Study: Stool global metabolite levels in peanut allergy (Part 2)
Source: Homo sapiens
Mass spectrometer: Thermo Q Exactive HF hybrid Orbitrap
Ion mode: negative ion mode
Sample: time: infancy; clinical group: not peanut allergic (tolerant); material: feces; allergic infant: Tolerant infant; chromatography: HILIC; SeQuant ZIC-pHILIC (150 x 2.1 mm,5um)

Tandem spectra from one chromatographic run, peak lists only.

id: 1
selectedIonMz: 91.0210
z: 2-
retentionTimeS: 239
Product m/z    intensity
=============================
93.0004        68.1
91.0211        19.2
75.9613        3.9
74.9897        100.0
59.9662        10.0

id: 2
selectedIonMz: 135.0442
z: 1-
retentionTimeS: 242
Product m/z    intensity
=============================
135.0437       100.0
106.8609       20.4
95.8656        27.7
91.0784        25.8
91.0541        44.3
83.0668        22.3
77.9459        24.9

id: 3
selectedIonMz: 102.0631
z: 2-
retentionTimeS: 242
Product m/z    intensity
=============================
102.0632       100.0
96.2308        3.7
91.8832        3.5
87.7200        2.9
86.3695        3.4
83.7575        2.9
83.6476        3.0
83.5998        3.0
79.9381        3.5
76.5060        2.8
73.3605        4.4
73.2824        4.1
70.6996        2.3
70.4560        3.0
70.1518        2.5
64.4194        3.1

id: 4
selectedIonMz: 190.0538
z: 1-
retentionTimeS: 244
Product m/z    intensity
=============================
190.0542       76.1
148.0431       100.0
142.0503       75.2
133.9380       2.3
112.0393       3.3
98.0600        13.2
84.0442        11.4
58.9383        2.0

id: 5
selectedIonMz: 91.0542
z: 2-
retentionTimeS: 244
Product m/z    intensity
=============================
93.0003        68.2
75.9610        4.5
74.9897        100.0
59.9662        9.9

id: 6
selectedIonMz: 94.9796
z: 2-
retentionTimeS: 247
Product m/z    intensity
=============================
94.9797        45.6
76.9690        100.0

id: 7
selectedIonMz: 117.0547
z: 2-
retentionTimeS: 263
Product m/z    intensity
=============================
134.0965       1.9
117.0548       100.0
107.8847       1.7
96.2337        1.6
77.9487        1.6
71.0492        77.1

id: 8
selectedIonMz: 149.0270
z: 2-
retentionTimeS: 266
Product m/z    intensity
=============================
155.9215       9.1
149.0268       100.0
137.5108       6.1
136.0389       6.2
134.0225       45.2
133.6877       6.8
133.6776       7.8
121.7974       7.9
101.0229       11.4
96.2375        8.0
87.5129        6.3
83.6696        6.4
83.6648        6.4
83.4976        7.0
79.8590        7.4
70.7006        6.8
66.4296        6.3
58.9411        7.4

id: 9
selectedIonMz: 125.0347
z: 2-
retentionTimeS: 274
Product m/z    intensity
=============================
133.8165       4.9
131.7269       4.7
125.0346       100.0
107.8828       5.8
92.0375        5.4
91.9001        5.3
87.8337        5.0
87.8038        6.1
87.7472        4.6
83.9059        6.4
83.8832        5.2
77.9496        6.2
76.7021        6.5
70.4838        5.5
70.2320        5.0
64.4202        4.8
58.9399        7.6
58.2722        5.1

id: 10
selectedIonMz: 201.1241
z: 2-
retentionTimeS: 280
Product m/z    intensity
=============================
201.1245       100.0
184.3485       0.8
159.0657       0.8
157.1341       19.1
156.0310       1.1
133.7663       0.9
130.0865       4.1
121.7842       0.7
92.1172        0.7
88.0394        27.0
87.9102        0.7
87.7198        0.7
87.0548        1.0
83.9572        0.8
83.8621        0.7
80.2375        0.8
76.8105        0.8
76.7854        0.8

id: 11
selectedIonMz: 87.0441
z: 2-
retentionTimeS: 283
Product m/z    intensity
=============================
100.6752       1.6
95.8763        1.5
95.7691        1.6
91.2647        2.1
91.2291        1.8
87.0441        100.0
83.2529        1.5
83.2046        2.3
83.1598        2.2
83.1284        2.2
79.5067        1.7
77.9505        2.4
76.1489        1.6
76.1278        2.4
76.1232        1.7
76.0890        2.1
70.7052        1.5
54.1320        1.7

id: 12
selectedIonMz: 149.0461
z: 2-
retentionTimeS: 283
Product m/z    intensity
=============================
149.0463       100.0
134.0226       35.3
133.0146       2.8
107.8882       0.7
107.0117       2.7
101.0227       0.7
